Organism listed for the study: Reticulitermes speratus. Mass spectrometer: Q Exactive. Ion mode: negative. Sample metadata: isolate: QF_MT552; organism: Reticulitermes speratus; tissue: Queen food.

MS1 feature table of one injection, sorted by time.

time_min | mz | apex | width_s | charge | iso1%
39.22 | 469.7817 | 3.0e5 | 16 | 1 | 15
39.22 | 557.8344 | 1.9e5 | 16 | - | -
39.70 | 500.7852 | 5.4e6 | 6 | 1 | 13
39.70 | 511.7929 | 3.3e6 | 6 | 1 | 23
39.70 | 539.7879 | 2.8e6 | 6 | 1 | 25
39.70 | 469.7817 | 1.8e6 | 6 | 1 | 13
39.70 | 553.8400 | 1.4e6 | 8 | 1 | 27
39.70 | 496.7907 | 1.2e6 | 8 | 1 | 20
39.70 | 557.8346 | 1.2e6 | 8 | 1 | 21
39.70 | 465.7871 | 1.0e6 | 8 | 1 | 20
39.70 | 352.8538 | 6.2e5 | 8 | - | -
39.70 | 507.7980 | 5.4e5 | 10 | 1 | 24
39.70 | 537.7926 | 5.2e5 | 8 | - | -
39.70 | 233.1544 | 4.7e5 | 3417 | - | -
39.70 | 529.8026 | 3.7e5 | 10 | - | -
39.70 | 525.8093 | 3.6e5 | 8 | - | -
39.70 | 551.8446 | 3.5e5 | 12 | - | -
39.70 | 515.7870 | 3.4e5 | 8 | - | -
39.70 | 504.7789 | 2.9e5 | 10 | - | -
39.70 | 483.8342 | 2.7e5 | 10 | - | -
39.70 | 656.7163 | 2.6e5 | 12 | - | -
39.70 | 348.8596 | 2.5e5 | 8 | - | -
39.70 | 504.7616 | 2.2e5 | 10 | - | -
39.70 | 390.8709 | 2.2e5 | 8 | 1 | 28
39.70 | 533.7749 | 2.0e5 | 8 | - | -
39.70 | 517.7752 | 1.8e5 | 10 | - | -
39.70 | 366.9059 | 1.7e5 | 8 | - | -
39.70 | 568.7730 | 1.6e5 | 10 | - | -
39.70 | 441.7869 | 1.5e5 | 10 | - | -
39.70 | 395.7813 | 1.4e5 | 12 | - | -
39.70 | 660.7106 | 1.4e5 | 10 | - | -
39.97 | 500.7852 | 1.4e6 | 9 | 1 | 14
39.97 | 511.7928 | 6.5e5 | 9 | 1 | 24
39.97 | 469.7817 | 6.0e5 | 9 | 1 | 10
39.97 | 539.7881 | 5.7e5 | 9 | 1 | 27
39.97 | 557.8344 | 3.6e5 | 9 | 1 | 18
39.97 | 553.8400 | 3.3e5 | 9 | 1 | 28
39.97 | 498.7879 | 3.0e5 | 9 | - | -
39.97 | 496.7908 | 2.5e5 | 9 | - | -
39.97 | 465.7874 | 2.1e5 | 9 | - | -
39.97 | 507.7982 | 1.5e5 | 9 | 1 | 31
39.97 | 535.7937 | 1.4e5 | 13 | 1 | 43
39.97 | 348.8595 | 1.2e5 | 11 | - | -
40.01 | 529.8031 | 1.2e5 | 9 | - | -
40.01 | 467.7861 | 1.1e5 | 9 | - | -
40.26 | 500.7852 | 3.8e5 | 16 | 1 | 14
40.26 | 511.7928 | 1.8e5 | 16 | 1 | 18
40.26 | 539.7880 | 1.3e5 | 16 | - | -
40.35 | 469.7817 | 2.4e5 | 22 | 1 | 12
40.35 | 557.8344 | 1.6e5 | 16 | - | -
40.80 | 500.7852 | 4.1e5 | 10 | 1 | 12
40.80 | 469.7817 | 3.0e5 | 7 | - | -
40.80 | 511.7930 | 1.6e5 | 7 | - | -
40.80 | 557.8348 | 1.6e5 | 7 | - | -
40.80 | 539.7881 | 1.3e5 | 8 | - | -
41.05 | 500.7853 | 2.2e5 | 7 | - | -
41.05 | 469.7818 | 1.7e5 | 7 | 1 | 9
41.05 | 502.7803 | 1.1e5 | 7 | - | -
41.46 | 469.7816 | 9.8e5 | 15 | 1 | 12
41.46 | 557.8344 | 6.6e5 | 15 | - | -
41.46 | 352.8538 | 4.0e5 | 15 | - | -
41.46 | 465.7873 | 3.0e5 | 15 | 1 | 28
41.46 | 390.8707 | 2.2e5 | 15 | 1 | 32
41.46 | 348.8596 | 1.9e5 | 15 | - | -
41.46 | 529.8030 | 1.9e5 | 15 | 1 | 22
41.46 | 660.7108 | 1.6e5 | 8 | - | -
41.46 | 555.8390 | 1.4e5 | 17 | - | -
41.46 | 656.7162 | 1.4e5 | 17 | 1 | 38
41.46 | 483.8338 | 1.2e5 | 15 | 1 | 20
41.46 | 497.7888 | 1.1e5 | 15 | - | -
41.46 | 366.9058 | 1.1e5 | 15 | 1 | 19
41.46 | 395.7811 | 1.1e5 | 8 | - | -
41.46 | 554.8416 | 1.0e5 | 10 | - | -
41.55 | 500.7851 | 1.7e6 | 15 | 1 | 14
41.55 | 511.7927 | 1.1e6 | 15 | 1 | 22
41.55 | 539.7879 | 9.5e5 | 15 | 1 | 21
41.55 | 553.8400 | 5.8e5 | 15 | - | -
41.55 | 498.7887 | 3.5e5 | 15 | - | -
41.55 | 496.7910 | 2.7e5 | 9 | - | -
41.55 | 509.7977 | 2.2e5 | 15 | - | -
41.55 | 537.7929 | 2.1e5 | 9 | - | -
41.55 | 507.7984 | 1.7e5 | 15 | 1 | 31
41.55 | 525.8088 | 1.5e5 | 9 | - | -
41.55 | 504.7617 | 1.3e5 | 17 | - | -
41.55 | 558.8366 | 1.2e5 | 15 | - | -
41.55 | 285.9087 | 1.2e5 | 94 | - | -
41.55 | 299.9190 | 1.1e5 | 13 | - | -
41.55 | 551.8449 | 1.1e5 | 15 | - | -
41.55 | 515.7872 | 1.1e5 | 17 | - | -
41.75 | 500.7853 | 6.9e5 | 11 | 1 | 12
41.75 | 498.7886 | 1.3e5 | 13 | - | -
41.85 | 511.7929 | 3.6e5 | 11 | 1 | 30
41.85 | 539.7881 | 3.2e5 | 11 | 1 | 25
41.85 | 553.8402 | 2.3e5 | 11 | - | -
41.85 | 465.7871 | 1.3e5 | 15 | - | -
42.38 | 555.8395 | 1.4e5 | 15 | - | -
42.38 | 558.8369 | 1.2e5 | 15 | - | -
42.38 | 483.8341 | 1.0e5 | 15 | - | -
42.50 | 500.7851 | 2.2e6 | 10 | 1 | 12
42.50 | 469.7816 | 9.5e5 | 15 | 1 | 13
42.50 | 511.7928 | 8.5e5 | 15 | 1 | 20
42.50 | 539.7880 | 6.9e5 | 15 | 1 | 22
42.50 | 557.8345 | 6.5e5 | 13 | - | -
42.50 | 553.8400 | 3.9e5 | 15 | 1 | 26
42.50 | 498.7881 | 3.7e5 | 15 | 1 | 15
42.50 | 465.7874 | 2.8e5 | 15 | 1 | 21
42.50 | 352.8539 | 2.5e5 | 17 | 1 | 7
42.50 | 529.8030 | 1.8e5 | 13 | 1 | 14
42.50 | 509.7977 | 1.7e5 | 15 | - | -
42.50 | 537.7929 | 1.6e5 | 17 | 1 | 18
42.50 | 515.7879 | 1.2e5 | 8 | - | -
42.50 | 504.7781 | 1.1e5 | 10 | - | -
42.50 | 517.7749 | 1.1e5 | 17 | - | -
42.50 | 504.7624 | 1.1e5 | 19 | - | -
42.50 | 660.7098 | 1.1e5 | 13 | - | -
42.50 | 525.8089 | 1.0e5 | 15 | - | -
42.50 | 514.8372 | 1.0e5 | 15 | - | -
42.53 | 496.7908 | 3.1e5 | 10 | 1 | 42
42.53 | 507.7983 | 1.3e5 | 15 | 1 | 25
42.53 | 535.7933 | 1.1e5 | 15 | 1 | 36
42.53 | 390.8707 | 1.1e5 | 19 | - | -
42.99 | 557.8342 | 3.2e5 | 15 | 1 | 20
43.15 | 500.7852 | 5.1e5 | 16 | 1 | 13
43.15 | 469.7817 | 2.8e5 | 16 | - | -
43.15 | 511.7929 | 2.6e5 | 16 | 1 | 18
43.15 | 539.7880 | 1.9e5 | 16 | 1 | 28
43.15 | 553.8400 | 1.2e5 | 14 | 1 | 31
43.52 | 500.7851 | 8.3e5 | 7 | - | -
43.52 | 469.7816 | 3.6e5 | 9 | - | -
43.52 | 511.7927 | 3.2e5 | 7 | - | -
43.52 | 502.7803 | 3.2e5 | 12 | - | -
43.52 | 539.7880 | 3.1e5 | 12 | - | -
43.52 | 557.8343 | 2.9e5 | 9 | - | -
43.52 | 498.7880 | 1.5e5 | 7 | - | -
43.52 | 465.7869 | 1.1e5 | 16 | - | -
43.70 | 500.7851 | 1.5e5 | 10 | - | -
43.70 | 469.7815 | 1.0e5 | 8 | - | -
44.17 | 500.7851 | 8.7e5 | 11 | 1 | 13
44.17 | 511.7927 | 3.7e5 | 11 | 1 | 29
44.17 | 469.7816 | 3.5e5 | 12 | - | -
44.17 | 539.7878 | 3.2e5 | 11 | 1 | 26
44.17 | 557.8343 | 2.6e5 | 11 | - | -
44.17 | 498.7883 | 2.1e5 | 11 | 1 | 20
44.17 | 553.8400 | 1.9e5 | 11 | 1 | 33
44.17 | 496.7908 | 1.6e5 | 9 | 1 | 52
44.17 | 390.8706 | 1.0e5 | 11 | - | -
44.17 | 465.7872 | 1.0e5 | 12 | 1 | 18
44.69 | 500.7852 | 6.2e5 | 10 | 1 | 14
44.69 | 469.7816 | 4.6e5 | 8 | 1 | 13
44.69 | 557.8344 | 3.7e5 | 10 | 1 | 17
44.69 | 511.7928 | 3.0e5 | 10 | - | -
44.69 | 539.7879 | 2.7e5 | 8 | 1 | 22
44.69 | 553.8400 | 1.6e5 | 8 | - | -
44.69 | 498.7881 | 1.5e5 | 10 | - | -
45.01 | 553.8399 | 1.8e5 | 16 | 1 | 29
45.08 | 500.7851 | 1.0e6 | 15 | 1 | 15
45.08 | 511.7928 | 3.5e5 | 16 | 1 | 22
45.08 | 539.7879 | 3.3e5 | 16 | 1 | 25
45.08 | 557.8344 | 3.1e5 | 15 | - | -
45.08 | 498.7884 | 1.9e5 | 15 | 1 | 19
45.08 | 496.7907 | 1.9e5 | 16 | - | -
45.08 | 497.7882 | 1.2e5 | 15 | - | -
45.11 | 469.7816 | 4.2e5 | 15 | 1 | 16
45.11 | 352.8539 | 1.3e5 | 22 | - | -
45.11 | 465.7871 | 1.1e5 | 16 | - | -
45.11 | 467.7864 | 1.1e5 | 13 | 1 | 12
45.38 | 500.7851 | 4.0e5 | 6 | - | -
45.38 | 469.7816 | 3.6e5 | 8 | - | -
45.38 | 557.8345 | 2.7e5 | 8 | - | -
45.38 | 511.7928 | 1.6e5 | 8 | - | -
45.38 | 352.8541 | 1.2e5 | 10 | 1 | 12
45.65 | 500.7852 | 1.8e5 | 5 | - | -
45.79 | 500.7852 | 2.8e5 | 6 | 1 | 12
45.79 | 469.7817 | 2.2e5 | 7 | 1 | 13
45.79 | 557.8344 | 1.5e5 | 6 | 1 | 18
45.79 | 539.7880 | 1.3e5 | 13 | - | -
45.79 | 511.7929 | 1.3e5 | 6 | 1 | 25
46.25 | 500.7852 | 5.7e5 | 13 | 1 | 14
46.25 | 469.7817 | 3.5e5 | 9 | 1 | 12
46.25 | 511.7929 | 2.8e5 | 13 | 1 | 24
46.25 | 557.8345 | 2.6e5 | 13 | 1 | 19
46.25 | 539.7879 | 2.4e5 | 13 | 1 | 29
46.25 | 553.8401 | 1.6e5 | 13 | 1 | 26
46.25 | 498.7882 | 1.4e5 | 13 | - | -
46.25 | 352.8540 | 1.1e5 | 21 | - | -
46.28 | 465.7873 | 1.1e5 | 13 | 1 | 20
46.28 | 496.7910 | 1.1e5 | 13 | - | -
46.55 | 500.7852 | 4.4e5 | 7 | 1 | 12
46.55 | 469.7817 | 2.9e5 | 7 | - | -
46.55 | 557.8345 | 2.2e5 | 10 | 1 | 20
46.55 | 511.7929 | 2.0e5 | 7 | 1 | 21
46.55 | 539.7879 | 1.4e5 | 7 | 1 | 31
47.32 | 500.7852 | 3.5e5 | 10 | 1 | 14
47.32 | 469.7817 | 2.4e5 | 10 | 1 | 12
47.32 | 557.8346 | 1.8e5 | 10 | 1 | 19
47.32 | 511.7929 | 1.6e5 | 11 | 1 | 22
47.32 | 539.7880 | 1.3e5 | 11 | 1 | 25
47.82 | 500.7851 | 1.7e5 | 7 | - | -
47.82 | 469.7816 | 1.1e5 | 8 | - | -
48.59 | 557.8344 | 1.9e5 | 15 | - | -
48.76 | 500.7852 | 2.9e5 | 15 | - | -
48.76 | 469.7816 | 2.4e5 | 15 | - | -
48.76 | 511.7929 | 1.2e5 | 15 | - | -
49.07 | 500.7853 | 3.0e5 | 9 | 1 | 14
49.07 | 469.7818 | 2.6e5 | 7 | - | -
49.07 | 557.8346 | 2.4e5 | 9 | 1 | 17
49.07 | 511.7929 | 1.7e5 | 7 | 1 | 20
49.07 | 352.8540 | 1.6e5 | 9 | - | -
49.07 | 539.7881 | 1.5e5 | 7 | 1 | 18
49.50 | 500.7852 | 6.6e5 | 7 | 1 | 12
49.50 | 469.7816 | 4.9e5 | 7 | - | -
49.50 | 557.8344 | 3.9e5 | 7 | 1 | 16
49.50 | 511.7927 | 2.3e5 | 7 | 1 | 21
49.50 | 539.7879 | 1.7e5 | 7 | - | -
49.50 | 553.8401 | 1.4e5 | 7 | - | -
49.50 | 498.7874 | 1.4e5 | 7 | - | -
49.50 | 352.8539 | 1.3e5 | 7 | - | -
49.50 | 467.7864 | 1.1e5 | 7 | - | -
49.63 | 500.7852 | 9.2e5 | 6 | 1 | 12
49.63 | 469.7816 | 5.7e5 | 7 | 1 | 12
49.63 | 557.8344 | 5.1e5 | 7 | 1 | 16
49.63 | 511.7928 | 3.9e5 | 6 | 1 | 23
49.63 | 539.7880 | 3.2e5 | 7 | 1 | 16
49.63 | 553.8402 | 2.5e5 | 7 | 1 | 18
49.63 | 498.7875 | 1.8e5 | 7 | 1 | 16
49.63 | 352.8540 | 1.4e5 | 9 | - | -
49.63 | 496.7908 | 1.4e5 | 7 | - | -
49.63 | 497.7881 | 1.2e5 | 10 | - | -
49.63 | 465.7873 | 1.1e5 | 7 | - | -
50.54 | 469.7816 | 4.0e5 | 12 | 1 | 11
50.54 | 557.8344 | 4.0e5 | 10 | 1 | 15
50.54 | 500.7852 | 3.7e5 | 25 | 1 | 12
50.54 | 352.8540 | 1.5e5 | 39 | - | -
50.58 | 511.7928 | 1.3e5 | 23 | - | -
50.72 | 339.2001 | 3.0e5 | 791 | 1 | 19
51.33 | 325.1845 | 3.8e5 | 874 | - | -
51.33 | 297.1530 | 1.5e5 | 806 | 1 | 20
51.56 | 311.1689 | 4.4e5 | 1016 | - | -
51.81 | 380.9971 | 1.4e5 | 2648 | - | -
52.87 | 557.8344 | 2.0e5 | 33 | 1 | 18
52.87 | 469.7816 | 2.0e5 | 33 | 1 | 18
52.87 | 500.7851 | 1.8e5 | 33 | 1 | 17
52.87 | 352.8539 | 1.3e5 | 42 | 1 | 8
53.15 | 511.7928 | 1.0e5 | 33 | - | -
53.73 | 557.8343 | 1.9e5 | 17 | 1 | 19
53.73 | 469.7816 | 1.8e5 | 23 | 1 | 14
53.73 | 500.7852 | 1.6e5 | 17 | - | -
53.73 | 352.8539 | 1.5e5 | 16 | 1 | 10
56.57 | 370.0027 | 2.9e5 | 246 | - | -
56.57 | 352.8539 | 2.2e5 | 35 | - | -
56.57 | 359.9740 | 1.1e5 | 265 | - | -
56.57 | 239.9490 | 1.1e5 | 234 | - | -
56.57 | 384.0549 | 1.0e5 | 261 | - | -
56.71 | 469.7816 | 3.7e5 | 35 | 1 | 13
56.71 | 281.9500 | 1.1e5 | 246 | - | -
56.71 | 511.7927 | 1.1e5 | 33 | 1 | 28
57.80 | 323.9971 | 1.6e5 | 261 | - | -
57.84 | 557.8343 | 3.8e5 | 143 | 1 | 17
57.87 | 498.7852 | 1.1e5 | 169 | 1 | 20
57.90 | 500.7851 | 2.2e5 | 101 | 1 | 14
